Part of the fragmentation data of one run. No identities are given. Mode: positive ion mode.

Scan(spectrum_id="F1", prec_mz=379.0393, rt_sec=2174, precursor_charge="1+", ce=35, x=np.array([309.982, 310.962]), rel=np.array([3296, 10000]))

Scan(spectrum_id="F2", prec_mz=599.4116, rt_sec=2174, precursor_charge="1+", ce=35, x=np.array([203.147, 207.225, 209.211, 211.206, 221.142, 247.252, 287.273, 299.273, 365.386, 373.320, 391.240, 419.299, 427.310, 441.502, 507.324, 543.374, 563.422, 581.324]), rel=np.array([1152, 893, 597, 580, 10000, 1294, 863, 1414, 921, 580, 4016, 1481, 2686, 564, 3564, 585, 981, 4119]))

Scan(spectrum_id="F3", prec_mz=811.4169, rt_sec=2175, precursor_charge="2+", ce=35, x=np.array([666.095, 680.099, 681.106, 722.684, 736.563, 737.505, 788.115, 789.010, 793.250, 794.096, 801.636, 994.498, 1065.507, 1066.637, 1164.610, 1165.567, 1221.578, 1222.643]), rel=np.array([1338, 5483, 799, 1389, 10000, 1833, 1718, 649, 967, 409, 444, 335, 691, 348, 1542, 1095, 739, 475]))

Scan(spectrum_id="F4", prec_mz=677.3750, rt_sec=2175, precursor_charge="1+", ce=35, x=np.array([422.440, 497.139, 504.546, 505.403, 515.076, 522.317, 536.465, 558.973, 559.605, 561.449, 572.755, 576.970, 630.822, 632.346, 633.402, 646.563, 659.343, 661.973]), rel=np.array([595, 727, 680, 654, 1417, 577, 576, 10000, 1057, 757, 1038, 2092, 583, 750, 772, 1110, 3689, 1129]))

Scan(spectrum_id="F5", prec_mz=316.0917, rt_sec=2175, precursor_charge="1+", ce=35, x=np.array([108.979, 161.120, 187.076, 196.971, 215.143, 242.075, 250.033, 261.055, 269.732, 273.139, 274.984, 278.936, 287.879, 297.151, 298.207, 300.299, 301.071, 308.702]), rel=np.array([1937, 1648, 5576, 2539, 4199, 2966, 1581, 10000, 1659, 4021, 3987, 2515, 6992, 2368, 9009, 2062, 3142, 5542]))

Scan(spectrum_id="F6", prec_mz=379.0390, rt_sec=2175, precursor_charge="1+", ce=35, x=np.array([309.960, 310.941]), rel=np.array([3735, 10000]))

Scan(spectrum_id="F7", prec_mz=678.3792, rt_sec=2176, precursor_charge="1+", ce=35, x=np.array([489.689, 524.431, 537.526, 549.048, 558.416, 559.205, 560.252, 598.124, 605.580, 629.365, 631.050, 631.804, 632.522, 634.072, 635.140, 641.456, 660.250, 663.859]), rel=np.array([1619, 3176, 3093, 2581, 4814, 6348, 3323, 1630, 2654, 1821, 2057, 2798, 3760, 2074, 1644, 2419, 10000, 2844]))

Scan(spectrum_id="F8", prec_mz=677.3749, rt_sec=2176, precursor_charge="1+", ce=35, x=np.array([337.188, 353.275, 413.252, 558.706, 559.499, 573.384, 579.611, 585.184, 587.316, 606.107, 617.470, 621.957, 633.230, 646.773, 655.523, 659.294, 661.846, 663.073]), rel=np.array([1097, 866, 886, 10000, 3218, 933, 807, 2466, 1583, 1443, 1315, 1674, 959, 916, 920, 7368, 1010, 814]))

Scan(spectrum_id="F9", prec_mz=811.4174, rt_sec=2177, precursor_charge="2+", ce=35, x=np.array([665.907, 666.620, 680.151, 681.059, 722.685, 727.585, 736.568, 737.495, 787.836, 788.465, 793.075, 801.693, 1065.462, 1066.488, 1164.511, 1165.533, 1221.545, 1222.562]), rel=np.array([707, 463, 4626, 787, 1313, 419, 10000, 1840, 1205, 1129, 608, 617, 775, 478, 1578, 1120, 613, 522]))

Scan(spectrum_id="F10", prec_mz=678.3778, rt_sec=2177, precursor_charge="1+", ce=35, x=np.array([412.835, 537.523, 544.510, 548.738, 559.039, 560.165, 568.750, 573.817, 576.638, 596.956, 598.335, 604.617, 629.100, 631.195, 650.074, 659.518, 660.366, 662.990]), rel=np.array([1246, 1183, 1378, 1779, 10000, 1186, 1372, 4841, 1682, 1219, 1682, 1212, 2457, 2007, 1581, 2191, 5049, 1467]))

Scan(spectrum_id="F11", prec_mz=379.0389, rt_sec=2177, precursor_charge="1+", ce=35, x=np.array([310.000, 311.002]), rel=np.array([3271, 10000]))

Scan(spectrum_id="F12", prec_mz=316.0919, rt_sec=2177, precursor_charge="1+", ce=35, x=np.array([187.202, 197.043, 199.178, 213.253, 257.243, 259.994, 261.016, 269.290, 270.242, 272.115, 273.039, 274.903, 279.135, 293.893, 298.275, 300.056, 307.133, 308.308]), rel=np.array([2700, 2379, 2078, 2159, 4165, 4124, 9683, 10000, 3127, 3376, 8262, 7720, 3965, 2020, 4829, 2078, 2507, 4490]))

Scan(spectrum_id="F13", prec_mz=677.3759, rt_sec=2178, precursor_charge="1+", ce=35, x=np.array([261.298, 303.380, 488.087, 497.283, 504.354, 514.543, 529.853, 558.686, 559.385, 565.558, 568.113, 619.807, 624.851, 631.370, 633.935, 642.188, 659.007, 663.167]), rel=np.array([1549, 897, 1542, 3064, 692, 751, 833, 10000, 6055, 825, 1214, 1809, 763, 1841, 2656, 873, 5620, 1777]))

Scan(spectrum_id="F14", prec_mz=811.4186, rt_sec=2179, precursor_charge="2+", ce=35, x=np.array([666.122, 680.055, 680.996, 722.449, 723.122, 727.732, 736.292, 736.911, 737.568, 787.883, 788.569, 793.181, 801.725, 1065.521, 1164.580, 1165.573, 1221.665, 1222.686]), rel=np.array([2322, 8438, 1539, 1559, 1065, 819, 10000, 9097, 3032, 1846, 2102, 1414, 974, 1136, 2859, 1700, 974, 962]))

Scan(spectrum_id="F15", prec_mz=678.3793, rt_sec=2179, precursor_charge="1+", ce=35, x=np.array([424.344, 440.989, 455.897, 516.404, 524.255, 548.782, 553.739, 559.002, 559.720, 573.236, 573.973, 625.189, 632.496, 637.205, 650.210, 659.572, 660.229, 662.968]), rel=np.array([3340, 2649, 1616, 1489, 4065, 2301, 3943, 10000, 5947, 3596, 3850, 1600, 2056, 1888, 3237, 4585, 8525, 9810]))

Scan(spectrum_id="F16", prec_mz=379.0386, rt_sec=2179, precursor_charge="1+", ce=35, x=np.array([310.004, 310.986]), rel=np.array([3459, 10000]))

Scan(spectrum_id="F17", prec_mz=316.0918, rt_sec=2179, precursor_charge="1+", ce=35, x=np.array([159.203, 190.025, 208.185, 214.135, 215.140, 218.876, 260.974, 272.307, 273.145, 283.214, 288.215, 297.188, 298.230, 300.036, 305.307, 307.217, 309.202, 311.375]), rel=np.array([1515, 1672, 2373, 4773, 1611, 3706, 10000, 5552, 6235, 5146, 7266, 5112, 8765, 3005, 3027, 5269, 1676, 1542]))

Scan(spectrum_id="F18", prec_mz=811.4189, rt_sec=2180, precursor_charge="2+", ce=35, x=np.array([665.997, 680.142, 681.216, 722.598, 727.827, 736.388, 737.123, 788.078, 789.104, 793.569, 801.786, 994.432, 1065.486, 1066.529, 1164.562, 1165.581, 1221.531, 1222.596]), rel=np.array([1843, 8267, 1054, 1938, 1065, 10000, 8359, 2837, 822, 1079, 1020, 599, 1184, 674, 2661, 1418, 875, 707]))

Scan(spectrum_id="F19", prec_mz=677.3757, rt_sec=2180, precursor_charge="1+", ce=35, x=np.array([379.146, 411.245, 431.241, 433.426, 443.266, 497.394, 523.185, 536.222, 558.682, 559.333, 567.372, 572.538, 627.085, 631.115, 633.069, 659.437, 660.605, 663.106]), rel=np.array([1992, 3140, 2607, 1854, 3628, 2483, 1691, 3784, 10000, 3674, 2166, 1848, 2629, 5098, 2612, 5845, 3401, 1644]))

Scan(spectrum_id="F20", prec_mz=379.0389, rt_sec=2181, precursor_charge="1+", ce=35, x=np.array([309.995, 310.975]), rel=np.array([3171, 10000]))

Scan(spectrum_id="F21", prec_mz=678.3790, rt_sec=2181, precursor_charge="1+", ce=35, x=np.array([233.177, 470.266, 524.165, 530.138, 543.263, 545.741, 548.939, 554.374, 558.613, 559.490, 573.743, 605.754, 617.066, 625.302, 632.159, 644.458, 659.234, 660.393]), rel=np.array([1030, 1320, 2360, 1073, 1055, 885, 4395, 1031, 10000, 1960, 5376, 894, 906, 2256, 2120, 948, 1039, 1156]))

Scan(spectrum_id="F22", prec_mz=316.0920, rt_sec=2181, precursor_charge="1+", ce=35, x=np.array([148.100, 173.216, 181.200, 189.051, 229.222, 244.104, 250.133, 261.029, 263.080, 270.935, 273.033, 274.092, 284.113, 288.124, 289.072, 305.038, 307.937, 311.012]), rel=np.array([1273, 1002, 1226, 1008, 1029, 1238, 2505, 10000, 1497, 3755, 2722, 3811, 1232, 3953, 911, 1249, 1058, 2208]))

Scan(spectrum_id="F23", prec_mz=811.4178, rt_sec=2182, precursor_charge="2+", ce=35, x=np.array([666.100, 679.890, 680.539, 722.645, 727.865, 736.310, 737.000, 737.943, 788.185, 793.153, 794.042, 801.728, 994.515, 1065.487, 1066.468, 1164.506, 1165.571, 1221.589]), rel=np.array([2057, 5371, 4390, 2152, 1049, 9502, 10000, 718, 3557, 1006, 717, 1116, 781, 974, 803, 2935, 1416, 1047]))

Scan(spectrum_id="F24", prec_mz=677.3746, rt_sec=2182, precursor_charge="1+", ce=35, x=np.array([419.342, 425.204, 426.498, 523.360, 528.093, 531.257, 542.096, 548.911, 559.104, 573.369, 574.312, 631.093, 631.718, 645.444, 655.349, 656.172, 659.066, 668.541]), rel=np.array([679, 605, 540, 504, 580, 596, 740, 1193, 10000, 502, 757, 1353, 1058, 565, 1011, 508, 1740, 578]))

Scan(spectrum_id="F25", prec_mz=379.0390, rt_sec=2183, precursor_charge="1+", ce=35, x=np.array([310.004, 310.988]), rel=np.array([2896, 10000]))

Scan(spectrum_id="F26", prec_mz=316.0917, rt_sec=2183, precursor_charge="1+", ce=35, x=np.array([241.017, 244.256, 251.018, 255.273, 261.003, 267.218, 270.158, 272.197, 273.008, 274.123, 274.975, 278.187, 279.156, 280.193, 288.024, 297.286, 298.190, 302.682]), rel=np.array([1375, 1130, 1699, 1326, 4844, 1000, 2783, 1753, 4045, 2362, 1235, 1072, 2228, 1672, 5415, 9604, 10000, 1088]))

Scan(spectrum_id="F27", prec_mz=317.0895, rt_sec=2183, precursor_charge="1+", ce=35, x=np.array([260.983, 263.071, 271.191, 274.122, 280.285, 289.248, 298.151, 299.197]), rel=np.array([599, 839, 945, 253, 2795, 292, 10000, 385]))

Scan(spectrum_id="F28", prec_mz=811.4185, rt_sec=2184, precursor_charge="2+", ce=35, x=np.array([666.073, 680.132, 681.178, 722.669, 727.656, 736.597, 737.503, 788.156, 793.216, 794.069, 801.768, 994.517, 1065.483, 1066.499, 1164.559, 1165.585, 1166.525, 1221.507]), rel=np.array([1335, 5215, 782, 1324, 459, 10000, 1923, 2095, 809, 425, 500, 440, 695, 403, 1344, 1059, 477, 559]))

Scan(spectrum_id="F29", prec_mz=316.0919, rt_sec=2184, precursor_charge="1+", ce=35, x=np.array([121.127, 151.114, 174.031, 213.931, 220.168, 228.967, 245.014, 258.129, 259.091, 261.095, 272.249, 273.119, 279.141, 285.926, 293.829, 298.343, 301.133, 308.000]), rel=np.array([1105, 1815, 2849, 1077, 1216, 1117, 1018, 2333, 1570, 10000, 1757, 7427, 4751, 970, 2915, 7188, 3604, 2013]))

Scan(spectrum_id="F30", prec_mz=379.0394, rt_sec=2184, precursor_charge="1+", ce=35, x=np.array([309.979, 310.969]), rel=np.array([3647, 10000]))

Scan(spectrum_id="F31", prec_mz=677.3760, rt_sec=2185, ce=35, x=np.array([423.202, 439.175, 472.786, 524.879, 548.674, 558.731, 559.356, 562.756, 598.421, 603.400, 620.657, 630.953, 641.338, 654.400, 657.236, 659.212, 660.742, 663.091]), rel=np.array([554, 545, 1459, 821, 818, 10000, 1201, 737, 854, 1102, 671, 2847, 1051, 1068, 1181, 4607, 676, 2218]))

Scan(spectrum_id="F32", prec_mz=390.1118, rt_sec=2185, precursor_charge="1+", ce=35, x=np.array([164.178, 246.024, 297.013, 307.935, 308.825, 321.729, 344.160, 345.043, 349.171, 354.042, 358.660, 359.425, 360.115, 371.099, 372.359, 374.810, 380.944, 381.998]), rel=np.array([511, 455, 710, 10000, 565, 484, 1434, 771, 653, 806, 706, 986, 770, 1456, 5557, 435, 1587, 1458]))

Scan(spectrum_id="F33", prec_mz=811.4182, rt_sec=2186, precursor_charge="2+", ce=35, x=np.array([666.034, 679.838, 680.483, 722.329, 723.017, 727.737, 736.627, 737.563, 787.889, 788.627, 793.185, 794.010, 801.721, 1065.517, 1164.557, 1165.564, 1221.589, 1222.564]), rel=np.array([1039, 2028, 2539, 607, 822, 426, 10000, 1578, 856, 1183, 574, 414, 464, 623, 1501, 1039, 583, 481]))

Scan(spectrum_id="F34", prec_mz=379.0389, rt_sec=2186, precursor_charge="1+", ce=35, x=np.array([309.987, 311.027]), rel=np.array([3259, 10000]))

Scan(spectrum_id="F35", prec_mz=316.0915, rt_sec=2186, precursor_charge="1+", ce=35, x=np.array([228.040, 242.194, 245.295, 251.123, 256.026, 259.111, 261.067, 267.335, 270.230, 273.265, 280.168, 283.193, 287.124, 291.906, 295.017, 298.276, 301.045, 307.264]), rel=np.array([1981, 1158, 1500, 1183, 1323, 1792, 3218, 1212, 4587, 5054, 7427, 1038, 1207, 1572, 1104, 10000, 989, 4338]))

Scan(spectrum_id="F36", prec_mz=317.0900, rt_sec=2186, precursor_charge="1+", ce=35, x=np.array([261.085, 263.259, 271.274, 280.319, 298.127, 299.224]), rel=np.array([318, 1005, 321, 2886, 10000, 419]))

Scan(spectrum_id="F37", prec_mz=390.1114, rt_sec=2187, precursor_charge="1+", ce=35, x=np.array([132.058, 189.837, 214.164, 308.035, 318.752, 322.099, 331.117, 346.303, 348.296, 349.076, 359.346, 362.343, 371.448, 372.311, 375.158, 376.018, 380.807, 384.049]), rel=np.array([2183, 840, 956, 10000, 966, 1808, 900, 1184, 981, 2778, 1929, 2014, 1492, 9551, 1809, 2466, 3318, 837]))

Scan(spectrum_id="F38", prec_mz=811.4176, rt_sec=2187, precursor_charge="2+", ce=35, x=np.array([666.066, 680.076, 680.999, 722.654, 727.830, 736.352, 737.056, 788.142, 789.072, 793.247, 794.226, 801.711, 994.441, 1065.556, 1164.570, 1165.551, 1221.571, 1222.610]), rel=np.array([1952, 7510, 1362, 1500, 964, 10000, 8228, 2717, 587, 1213, 652, 892, 580, 862, 2466, 1595, 1071, 790]))

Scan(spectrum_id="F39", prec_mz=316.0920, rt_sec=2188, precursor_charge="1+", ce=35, x=np.array([107.076, 119.104, 205.757, 240.134, 250.176, 255.199, 260.178, 261.050, 270.106, 272.723, 274.199, 274.915, 280.175, 283.215, 288.024, 297.095, 298.157, 313.047]), rel=np.array([1016, 1111, 1346, 1760, 1202, 993, 2373, 10000, 5098, 5811, 1069, 3989, 3701, 3706, 4119, 4119, 9116, 1331]))

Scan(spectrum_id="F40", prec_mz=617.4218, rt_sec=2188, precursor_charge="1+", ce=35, x=np.array([197.137, 203.148, 207.203, 209.191, 221.124, 223.084, 225.137, 233.250, 235.236, 275.294, 287.280, 301.180, 364.337, 459.173, 511.282, 525.311, 581.404, 599.451]), rel=np.array([308, 248, 273, 316, 1141, 357, 335, 336, 208, 228, 236, 200, 400, 287, 453, 10000, 563, 2427]))

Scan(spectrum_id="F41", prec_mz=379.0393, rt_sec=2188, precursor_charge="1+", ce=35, x=np.array([309.985, 311.009]), rel=np.array([3323, 10000]))

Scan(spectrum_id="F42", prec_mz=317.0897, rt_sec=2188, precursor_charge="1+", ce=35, x=np.array([260.990, 263.314, 270.328, 280.274, 298.124, 299.197]), rel=np.array([242, 1506, 257, 2893, 10000, 228]))

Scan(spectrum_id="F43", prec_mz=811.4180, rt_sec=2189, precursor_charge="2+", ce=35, x=np.array([665.758, 666.569, 680.064, 680.987, 722.642, 736.580, 737.478, 788.115, 789.057, 793.566, 801.709, 994.449, 1065.451, 1066.453, 1164.546, 1165.537, 1221.584, 1222.654]), rel=np.array([651, 857, 5049, 1030, 1270, 10000, 1975, 2152, 374, 557, 570, 450, 847, 461, 1694, 1008, 595, 354]))

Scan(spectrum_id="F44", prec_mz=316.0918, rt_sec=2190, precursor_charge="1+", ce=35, x=np.array([192.028, 200.212, 205.924, 228.125, 235.935, 260.847, 270.203, 273.268, 283.316, 288.040, 289.105, 292.993, 297.290, 298.193, 300.139, 304.951, 306.958, 308.322]), rel=np.array([1124, 2181, 881, 1560, 1054, 10000, 1753, 5366, 1621, 4629, 1526, 1305, 1274, 5645, 1422, 1010, 2383, 4580]))

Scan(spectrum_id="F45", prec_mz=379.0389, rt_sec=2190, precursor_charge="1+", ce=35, x=np.array([309.979, 310.952]), rel=np.array([4194, 10000]))

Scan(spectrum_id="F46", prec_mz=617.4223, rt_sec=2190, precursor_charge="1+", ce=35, x=np.array([197.224, 207.203, 209.131, 221.173, 223.243, 225.034, 233.144, 235.075, 247.165, 287.251, 299.363, 364.308, 391.300, 459.272, 511.474, 525.339, 581.431, 599.382]), rel=np.array([219, 225, 226, 1366, 258, 312, 303, 215, 215, 231, 404, 384, 335, 213, 315, 10000, 661, 1987]))

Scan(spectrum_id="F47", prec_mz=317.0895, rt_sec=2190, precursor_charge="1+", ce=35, x=np.array([263.306, 280.185, 298.130]), rel=np.array([832, 2352, 10000]))

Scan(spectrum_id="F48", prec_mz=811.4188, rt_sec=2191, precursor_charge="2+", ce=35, x=np.array([666.089, 680.078, 681.024, 722.357, 723.123, 736.606, 737.490, 787.858, 788.614, 793.148, 794.053, 801.869, 1065.433, 1066.552, 1164.510, 1165.554, 1221.537, 1222.584]), rel=np.array([1366, 5171, 792, 701, 1003, 10000, 1886, 988, 1107, 587, 518, 539, 717, 487, 1476, 1105, 544, 472]))

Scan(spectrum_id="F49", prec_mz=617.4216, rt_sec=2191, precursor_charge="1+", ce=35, x=np.array([197.246, 207.181, 209.210, 221.177, 223.185, 225.097, 233.131, 287.281, 299.342, 364.297, 391.304, 459.402, 511.323, 525.345, 563.508, 581.380, 599.354]), rel=np.array([311, 210, 245, 1044, 248, 319, 257, 211, 392, 367, 202, 210, 340, 10000, 206, 551, 2212]))

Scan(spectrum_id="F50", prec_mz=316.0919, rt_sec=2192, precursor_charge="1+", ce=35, x=np.array([263.148, 273.001, 274.292, 275.010, 280.328, 298.115, 306.851]), rel=np.array([1052, 202, 232, 211, 2852, 10000, 258]))

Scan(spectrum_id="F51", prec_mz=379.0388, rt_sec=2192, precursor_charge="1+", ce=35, x=np.array([310.002, 310.998]), rel=np.array([3357, 10000]))

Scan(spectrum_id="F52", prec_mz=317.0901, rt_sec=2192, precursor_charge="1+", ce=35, x=np.array([280.221, 298.169]), rel=np.array([2517, 10000]))

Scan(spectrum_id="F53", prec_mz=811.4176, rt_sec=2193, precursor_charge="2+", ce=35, x=np.array([665.795, 666.526, 680.098, 681.033, 722.327, 723.077, 736.582, 737.522, 788.107, 788.986, 794.147, 801.743, 994.422, 1065.463, 1164.506, 1165.578, 1221.488, 1222.556]), rel=np.array([677, 637, 5024, 775, 724, 903, 10000, 1863, 1749, 414, 408, 594, 417, 831, 1592, 953, 504, 452]))

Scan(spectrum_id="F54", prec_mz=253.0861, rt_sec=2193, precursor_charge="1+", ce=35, x=np.array([128.949, 151.107, 152.072, 165.160, 167.141, 179.054, 185.220, 190.885, 197.064, 225.170, 226.109, 238.187, 239.068]), rel=np.array([1307, 10000, 524, 277, 727, 637, 518, 296, 543, 1215, 393, 2231, 282]))

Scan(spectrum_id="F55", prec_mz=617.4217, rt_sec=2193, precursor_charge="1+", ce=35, x=np.array([197.225, 207.194, 209.125, 221.198, 223.164, 225.145, 233.294, 299.306, 364.307, 391.381, 415.211, 459.395, 511.391, 524.828, 525.431, 563.371, 581.425, 599.341]), rel=np.array([334, 312, 271, 965, 217, 477, 396, 377, 331, 262, 233, 366, 245, 738, 10000, 220, 578, 2408]))

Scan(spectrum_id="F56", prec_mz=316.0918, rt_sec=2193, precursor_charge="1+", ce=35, x=np.array([263.305, 280.247, 298.130]), rel=np.array([1663, 3633, 10000]))

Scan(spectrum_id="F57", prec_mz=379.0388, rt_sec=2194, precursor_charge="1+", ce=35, x=np.array([310.006, 311.002]), rel=np.array([3306, 10000]))

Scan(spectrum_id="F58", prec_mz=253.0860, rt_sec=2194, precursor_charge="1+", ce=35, x=np.array([122.921, 129.082, 151.110, 152.137, 185.052, 197.227, 210.084, 225.086, 238.198, 239.180, 253.084]), rel=np.array([202, 1071, 10000, 558, 348, 309, 265, 649, 899, 460, 268]))

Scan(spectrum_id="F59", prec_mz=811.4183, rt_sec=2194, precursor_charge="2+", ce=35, x=np.array([666.048, 680.093, 680.990, 722.662, 727.696, 736.573, 737.505, 788.143, 788.981, 793.590, 801.720, 1065.483, 1066.487, 1164.537, 1165.569, 1166.621, 1221.563, 1222.608]), rel=np.array([1267, 4663, 969, 1333, 342, 10000, 1919, 2100, 526, 798, 664, 667, 462, 1576, 1060, 333, 606, 533]))

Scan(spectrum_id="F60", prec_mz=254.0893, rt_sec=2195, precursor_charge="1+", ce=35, x=np.array([107.141, 128.983, 130.094, 151.035, 152.052, 166.098, 168.016, 180.023, 183.223, 185.023, 198.154, 225.191, 237.249, 238.132, 239.116, 240.129, 245.902]), rel=np.array([363, 1541, 695, 10000, 6216, 209, 632, 299, 213, 233, 1148, 1184, 313, 900, 1342, 318, 272]))

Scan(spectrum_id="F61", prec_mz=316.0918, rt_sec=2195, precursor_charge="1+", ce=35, x=np.array([263.240, 280.216, 298.153]), rel=np.array([1484, 2888, 10000]))

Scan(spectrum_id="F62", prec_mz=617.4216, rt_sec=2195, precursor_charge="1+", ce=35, x=np.array([197.189, 207.207, 221.254, 225.199, 233.220, 299.270, 364.177, 459.352, 507.411, 511.519, 525.379, 581.431, 599.344]), rel=np.array([200, 215, 997, 278, 417, 263, 368, 229, 231, 219, 10000, 664, 2240]))

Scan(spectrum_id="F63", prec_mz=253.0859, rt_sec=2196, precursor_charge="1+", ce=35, x=np.array([129.105, 145.038, 151.106, 152.127, 169.213, 185.137, 190.178, 197.043, 225.186, 226.127, 238.136]), rel=np.array([1076, 280, 10000, 562, 531, 598, 254, 334, 837, 236, 1729]))

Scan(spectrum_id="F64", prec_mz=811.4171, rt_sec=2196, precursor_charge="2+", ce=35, x=np.array([665.789, 666.541, 680.107, 681.018, 722.653, 727.726, 736.614, 737.469, 788.126, 789.145, 793.143, 801.675, 1065.492, 1066.493, 1164.578, 1165.533, 1221.536, 1222.602]), rel=np.array([891, 733, 5166, 961, 1356, 504, 10000, 1915, 2335, 440, 539, 618, 684, 402, 1433, 889, 867, 461]))

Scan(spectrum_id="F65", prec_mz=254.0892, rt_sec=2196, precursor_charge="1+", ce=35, x=np.array([129.124, 130.096, 151.112, 152.175, 153.178, 168.062, 170.131, 184.125, 185.173, 186.161, 196.829, 197.994, 207.906, 225.223, 226.155, 237.989, 239.155, 240.134]), rel=np.array([568, 1081, 10000, 7251, 736, 454, 328, 286, 282, 367, 305, 1316, 236, 594, 1316, 1183, 2068, 657]))

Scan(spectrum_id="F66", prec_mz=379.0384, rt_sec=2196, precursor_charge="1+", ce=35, x=np.array([310.121, 311.026]), rel=np.array([4395, 10000]))

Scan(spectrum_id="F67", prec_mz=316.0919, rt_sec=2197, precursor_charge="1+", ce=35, x=np.array([263.319, 280.332, 298.072]), rel=np.array([1312, 3450, 10000]))

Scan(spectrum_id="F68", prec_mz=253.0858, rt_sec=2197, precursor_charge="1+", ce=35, x=np.array([103.089, 108.948, 129.163, 129.911, 151.094, 152.045, 167.082, 179.129, 182.156, 197.047, 225.194, 238.179, 239.053]), rel=np.array([921, 217, 1226, 353, 10000, 1171, 1138, 399, 246, 295, 465, 2773, 1399]))

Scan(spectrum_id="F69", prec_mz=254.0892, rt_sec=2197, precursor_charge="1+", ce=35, x=np.array([105.062, 129.101, 151.077, 152.098, 152.998, 155.203, 165.132, 167.018, 169.011, 170.104, 186.100, 191.140, 197.898, 226.229, 234.865, 238.179, 239.112, 240.122]), rel=np.array([230, 406, 10000, 4780, 432, 210, 220, 219, 207, 320, 209, 318, 409, 1210, 221, 976, 1418, 709]))

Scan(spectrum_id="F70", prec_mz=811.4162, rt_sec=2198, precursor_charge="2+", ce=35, x=np.array([666.083, 679.861, 680.605, 722.657, 727.770, 736.604, 737.527, 787.875, 788.618, 793.604, 802.177, 994.407, 1065.532, 1066.538, 1164.576, 1165.511, 1221.475, 1222.596]), rel=np.array([1276, 3098, 2522, 1415, 505, 10000, 1829, 1105, 1127, 647, 468, 368, 810, 432, 1483, 939, 488, 508]))

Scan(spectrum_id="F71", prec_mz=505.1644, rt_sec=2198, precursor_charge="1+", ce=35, x=np.array([253.110, 406.417, 459.033, 473.162, 477.970, 486.217, 487.339, 489.025, 490.088]), rel=np.array([10000, 276, 326, 345, 205, 278, 712, 1037, 337]))

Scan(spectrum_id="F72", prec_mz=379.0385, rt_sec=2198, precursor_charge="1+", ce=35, x=np.array([309.943, 310.965]), rel=np.array([3364, 10000]))

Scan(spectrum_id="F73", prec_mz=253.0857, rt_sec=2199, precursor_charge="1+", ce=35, x=np.array([129.063, 151.120, 152.083, 167.070, 168.094, 169.012, 179.209, 197.172, 198.166, 225.145, 226.212, 238.083, 238.984]), rel=np.array([1945, 10000, 363, 758, 451, 425, 285, 518, 294, 1135, 578, 2267, 851]))

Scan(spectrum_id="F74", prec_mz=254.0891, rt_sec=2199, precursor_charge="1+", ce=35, x=np.array([95.081, 106.052, 129.025, 130.120, 151.125, 152.132, 152.931, 155.103, 167.170, 180.222, 183.996, 207.079, 226.195, 238.123, 239.140, 240.203]), rel=np.array([403, 201, 1110, 269, 10000, 9717, 578, 235, 275, 279, 228, 452, 984, 208, 3193, 803]))

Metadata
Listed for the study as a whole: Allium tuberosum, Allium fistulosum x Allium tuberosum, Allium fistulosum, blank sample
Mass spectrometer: LTQ-FT (Thermo Fisher Scientific)
This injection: organism: Allium tuberosum; tissue: leaf; cultivar: Kinumidori
Study: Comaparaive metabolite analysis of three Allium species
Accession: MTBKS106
